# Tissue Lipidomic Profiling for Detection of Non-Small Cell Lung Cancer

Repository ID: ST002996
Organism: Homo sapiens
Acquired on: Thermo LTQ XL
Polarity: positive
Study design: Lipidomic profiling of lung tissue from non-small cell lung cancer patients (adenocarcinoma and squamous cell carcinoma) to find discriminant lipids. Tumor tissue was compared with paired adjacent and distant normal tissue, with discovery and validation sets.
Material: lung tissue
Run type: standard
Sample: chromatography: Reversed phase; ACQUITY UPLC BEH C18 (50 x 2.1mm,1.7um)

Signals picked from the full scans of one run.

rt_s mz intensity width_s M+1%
804 434.3603 9.6e5 22 -
805 122.0814 9.3e6 95 -
805 102.0918 3.4e6 139 -
805 413.2661 1.3e6 20 34
806 832.2406 8.9e7 6 78
806 873.2664 1.6e6 5 89
806 749.5465 9.2e5 46 -
806 1027.5507 6.2e5 20 60
806 488.3946 5.5e5 22 37
809 205.0683 9.8e6 118 6
809 688.6213 5.3e5 9 -
812 709.5144 7.5e5 42 -
813 720.6326 5.0e5 29 -
814 619.5276 1.2e8 6 41
814 663.4534 2.9e7 15 48
814 635.5008 1.3e7 7 41
814 579.5345 1.1e7 6 41
814 680.4798 9.2e6 15 43
814 614.5715 7.3e6 6 40
814 313.2734 1.0e6 6 -
814 186.0437 1.0e6 147 -
814 598.5768 8.8e5 53 53
814 494.5658 8.0e5 34 -
814 764.5749 7.4e5 29 64
814 628.3742 7.4e5 55 -
814 744.5610 5.1e5 11 54
816 341.3048 1.1e6 5 -
816 712.6078 7.4e5 46 52
816 651.5671 5.6e5 31 -
818 722.5280 1.7e6 40 -
818 694.4954 1.1e6 42 -
818 996.3084 5.4e5 8 91
819 708.5122 1.7e6 43 -
820 522.5973 1.1e6 43 40
820 736.5425 9.0e5 40 -
820 740.6312 8.5e5 42 -
820 522.5613 7.0e5 7 44
821 765.6428 3.9e6 43 -
821 760.6062 1.4e6 42 -
821 546.4878 5.3e5 31 -
824 721.5950 3.5e6 7 48
824 785.5304 1.6e6 25 -
824 736.6081 1.5e6 35 44
824 721.6445 1.4e6 41 -
824 709.6448 1.1e6 33 -
824 719.6294 1.0e6 31 -
825 772.2734 7.6e6 6 77
825 766.6478 1.4e6 45 -
826 684.2026 7.7e5 48 -
827 1068.7749 6.3e5 21 71
827 805.5791 5.7e5 27 -
829 102.1282 2.9e6 44 -
829 735.6600 6.9e5 51 -
829 732.6497 6.3e5 11 -
829 722.6481 6.3e5 41 -
830 779.6585 1.1e6 49 -
830 692.6547 6.0e5 11 44
831 685.4352 7.1e6 25 46
831 721.5064 3.4e6 22 33
831 786.6216 1.8e6 26 53
831 748.5424 1.3e6 40 -
831 733.6454 1.1e6 34 53
831 723.5315 8.4e5 39 -
831 633.5423 7.3e5 5 -
831 723.6598 7.3e5 40 -
831 761.6108 6.8e5 42 -
832 482.9537 4.6e6 6 64
833 764.6394 7.8e6 45 -
833 701.4091 2.0e6 24 43
833 443.3944 7.2e5 27 34
833 695.4984 5.3e5 41 -
833 610.1839 5.1e5 49 62
834 906.2590 5.9e7 6 86
834 738.6237 5.4e6 45 48
834 784.5270 3.1e6 25 -
834 947.2848 2.1e6 6 -
834 100.6943 2.0e6 5 -
834 948.2850 2.0e6 5 83
834 100.8055 1.4e6 5 -
834 100.9164 8.6e5 5 -
834 121.1245 5.6e5 42 -
834 100.6923 5.5e5 5 -
834 786.5347 5.4e5 22 -
836 1027.5509 9.0e5 20 62
836 800.6334 6.1e5 48 -
837 752.6392 1.5e6 49 51
838 536.5766 2.2e7 6 41
838 558.5586 1.9e6 6 37
838 594.6295 1.4e6 6 50
839 122.0814 1.0e7 34 -
840 205.0683 1.5e7 27 7
840 620.5586 1.5e6 54 -
841 778.6550 2.2e6 49 -
841 716.6526 8.4e5 9 42
841 306.1158 5.6e5 28 -
843 676.6599 5.5e5 11 46
843 690.6367 5.2e5 9 -
845 792.6707 1.3e6 61 62
846 647.5589 8.5e7 6 43
846 607.5659 8.4e6 5 45
846 642.6030 6.4e6 6 43
846 565.5668 7.7e5 52 38
847 663.5321 1.2e7 6 45
847 341.3049 1.6e6 6 24
847 659.4067 9.5e5 9 51
851 846.2920 7.7e6 6 83
851 621.5621 6.0e5 56 -
852 591.4958 2.6e6 53 39
854 102.0918 3.8e6 49 -
856 980.2778 4.3e7 5 94
856 1021.3035 2.0e6 5 84
856 108.9185 1.5e6 5 -
856 109.0297 1.2e6 4 -
856 109.1406 8.6e5 4 -
857 699.5952 4.1e6 9 47
857 737.5469 7.6e5 9 46
858 721.5766 5.6e6 9 46
858 672.6262 8.3e5 8 47
858 760.6789 5.9e5 9 70
858 820.6688 5.8e5 9 48
869 744.6837 7.9e5 7 50
870 718.6677 7.2e5 8 36
870 696.6860 5.6e5 8 53
872 920.3108 6.0e6 5 89
873 122.0814 1.2e7 38 -
873 675.5894 1.2e6 6 39
873 716.6528 6.6e5 11 45
874 1054.2966 2.7e7 5 101
874 1096.3234 1.2e6 5 97
874 117.1427 1.0e6 3 -
874 1095.3236 9.4e5 5 -
874 117.2540 8.7e5 3 -
874 117.3649 6.5e5 3 -
884 700.6575 7.7e5 8 46
888 757.6306 5.3e5 14 63
890 994.3295 4.3e6 6 91
890 885.6721 1.7e6 7 58
891 1128.3156 1.6e7 5 109
891 880.7172 1.5e6 7 72
891 899.7085 6.9e5 7 59
891 1171.3414 6.3e5 5 -
891 863.6912 5.7e5 6 51
892 680.6910 5.6e5 8 42
892 702.6727 5.2e5 7 -
893 772.7152 5.0e5 7 59
894 746.6992 6.6e5 8 43
894 724.7171 5.7e5 7 43
895 783.6470 5.2e5 16 64
897 122.0814 1.3e7 20 -
897 694.6131 6.9e5 6 -
899 745.6319 5.9e5 11 46
900 740.6763 5.7e5 9 49
901 771.6472 1.3e6 13 54
902 798.7302 1.4e6 6 56
902 766.6917 9.5e5 15 53
902 776.7484 6.3e5 5 -
905 1068.3484 2.5e6 6 96
905 792.7068 1.2e6 15 58
905 813.6362 5.5e5 13 64
906 797.6626 1.5e6 14 54
907 896.7699 2.0e6 7 63
907 823.6778 8.6e5 15 59
907 917.6988 8.1e5 12 66
907 728.6889 5.5e5 6 54
908 901.7248 2.1e6 11 67
908 705.5822 2.0e6 8 52
908 700.6270 1.2e6 8 53
908 818.7224 8.3e5 15 50
910 759.6470 7.1e5 15 51
910 781.7105 6.5e5 16 -
910 754.6919 6.0e5 18 49
913 785.6624 1.4e6 18 54
913 780.7070 1.1e6 18 -
915 806.7226 1.5e6 13 51
915 811.6781 1.5e6 15 70
917 832.7383 5.1e5 15 63
919 1142.3674 1.6e6 6 112
919 837.6938 6.0e5 13 66
920 773.6623 1.8e6 12 48
920 768.7071 1.4e6 12 61
921 789.6361 5.0e5 9 49
924 794.7226 2.9e6 12 45
924 799.6780 2.9e6 14 57
924 815.6523 8.6e5 15 68
925 903.7398 2.9e6 12 70
925 898.7848 2.8e6 11 60
925 877.7245 2.3e6 13 62
925 872.7693 2.3e6 12 64
925 919.7137 1.1e6 12 72
925 893.6987 1.0e6 12 60
926 820.7381 2.8e6 15 53
926 825.6935 2.8e6 14 56
926 851.7091 1.5e6 15 56
926 841.6674 9.5e5 14 64
927 846.7539 1.5e6 16 59
931 787.6780 1.8e6 14 52
931 782.7227 1.6e6 12 61
931 803.6520 5.6e5 12 52
932 365.1152 7.8e5 20 -
933 813.6937 2.8e6 12 54
933 829.6674 8.9e5 12 57
934 808.7383 2.7e6 12 58
934 855.6833 6.7e5 13 62
935 839.7093 2.0e6 13 62
935 834.7539 1.9e6 13 60
936 865.7253 5.8e5 13 63
938 860.7692 6.2e5 14 74
941 796.7383 6.4e6 9 47
941 801.6937 5.3e6 11 59
941 879.7403 5.1e6 9 57
941 817.6675 1.7e6 9 62
941 926.7993 5.0e5 11 57
942 874.7852 5.6e6 9 61
942 822.7539 5.2e6 11 55
942 848.7694 4.9e6 11 65
942 853.7248 4.4e6 12 57
942 827.7092 4.3e6 11 52
942 900.8009 4.0e6 9 68
942 905.7560 4.0e6 9 55
942 895.7144 1.7e6 9 67
942 869.6987 1.5e6 12 57
942 843.6830 1.4e6 11 54
942 921.7298 1.4e6 9 60
942 978.8311 5.4e5 9 75
942 952.8165 5.1e5 11 66
949 810.7540 2.8e6 12 62
949 841.7249 2.6e6 11 58
949 831.6835 9.8e5 11 50
950 815.7094 2.7e6 11 56
950 836.7696 2.6e6 11 56
950 867.7404 1.4e6 9 61
950 857.6992 8.4e5 11 60
950 883.7152 5.1e5 9 54
952 862.7850 1.5e6 12 62
957 122.0814 1.8e7 10 -
957 881.7559 5.7e6 8 61
957 907.7714 3.5e6 9 74
957 897.7300 1.9e6 8 65
957 923.7455 1.4e6 7 61
957 980.8476 7.7e5 8 63
959 876.8006 1.1e7 8 57
959 850.7848 8.5e6 8 60
959 902.8161 6.0e6 8 68
959 855.7404 4.5e6 9 56
959 102.0918 4.1e6 82 -
959 1171.8414 7.3e5 9 76
959 954.8313 6.8e5 8 66
960 824.7701 8.7e7 8 55
960 829.7251 4.2e7 8 55
960 845.6986 1.5e7 8 57
960 928.8163 5.5e6 8 68
960 551.5032 5.0e6 8 42
960 866.8179 3.0e6 8 69
960 871.7141 1.4e6 9 79
960 1011.8034 6.3e5 9 64
961 865.7993 1.2e6 13 -
961 892.8317 8.7e5 8 56
961 101.0965 8.3e5 135 -
961 121.1251 7.2e5 12 -
965 864.8006 1.2e6 12 -
967 838.7847 1.9e6 15 62
967 869.7560 1.1e6 10 78
967 890.8158 5.4e5 10 65
968 843.7402 1.8e6 8 53
968 859.7141 5.9e5 9 43
971 205.0724 7.8e5 7 -
971 207.0721 5.7e5 13 -
974 925.7616 5.8e5 6 55
975 883.7714 2.1e6 9 66
975 909.7874 1.3e6 8 62
976 122.0814 1.9e7 34 -
976 878.8161 4.1e6 7 66
976 904.8316 2.6e6 7 67
976 899.7459 8.3e5 7 57
976 1199.8724 6.2e5 9 -
977 852.8014 8.6e7 6 59
977 857.7563 4.1e7 7 61
977 873.7299 1.6e7 7 55
977 956.8477 6.2e6 7 63
977 102.0918 4.0e6 26 -
977 579.5344 3.9e6 6 45
977 894.8492 3.1e6 7 66
977 551.5031 1.8e6 6 35
977 866.8164 1.6e6 13 64
977 893.8281 1.5e6 6 -
977 121.1250 7.2e5 9 -
977 1039.8342 6.3e5 8 63
977 921.8655 5.5e5 6 -
977 920.8628 5.4e5 8 -
984 871.7721 8.4e5 8 64
991 906.8473 1.8e6 6 64
991 121.1260 5.6e5 21 -
992 880.8323 5.3e7 6 59
992 885.7874 2.7e7 7 60
992 901.7611 9.5e6 7 60
992 984.8788 3.6e6 7 68
992 579.5344 1.7e6 7 41
992 922.8795 1.6e6 7 57
992 607.5652 1.1e6 6 38
992 911.8030 1.1e6 8 54
992 894.8479 8.9e5 14 57
992 1067.8669 6.3e5 6 63
992 932.8626 6.1e5 9 64
992 937.8179 5.4e5 9 45
998 899.8041 5.1e5 7 67
1003 102.0918 4.1e6 22 -
1005 118.0865 2.8e6 499 -
1006 939.8346 6.2e5 8 61
1006 960.8951 5.7e5 8 90
1006 950.9098 5.1e5 6 -
1006 1003.0151 5.0e5 6 66
1007 908.8634 1.2e7 6 62
1007 913.8187 7.6e6 6 63
1007 929.7917 2.8e6 6 57
1007 934.8787 1.1e6 8 53
1007 1012.9107 1.0e6 6 76
1007 607.5655 6.8e5 7 -
1012 948.8941 6.9e5 9 71
1012 922.8788 6.8e5 10 72
1012 927.8340 5.3e5 9 73
1014 102.0918 3.9e6 8 -
1018 118.0865 2.8e6 10 -
1019 967.8654 5.3e5 9 72
1020 936.8945 1.4e6 9 77
1020 941.8503 1.1e6 7 72
1020 962.9099 7.9e5 9 59
1026 950.9105 7.5e5 9 66
1029 118.0865 2.7e6 16 -
1030 121.0862 9.0e5 50 -
1034 964.9260 7.7e5 8 65
1035 102.0918 4.0e6 17 -
1037 122.0814 1.8e7 23 -
1044 119.1069 2.4e6 172 -
1047 118.0865 2.9e6 13 -
1048 365.0818 6.7e5 94 -
1050 102.0918 3.8e6 13 -
1051 122.0814 2.0e7 10 -
1054 119.1069 2.4e6 5 -
1054 365.1249 5.9e5 37 -
1061 103.1122 1.7e7 205 -
1061 102.0918 3.7e6 12 -
1064 122.0814 2.0e7 13 -
1064 119.1069 2.6e6 7 -
1068 102.0918 3.9e6 6 -
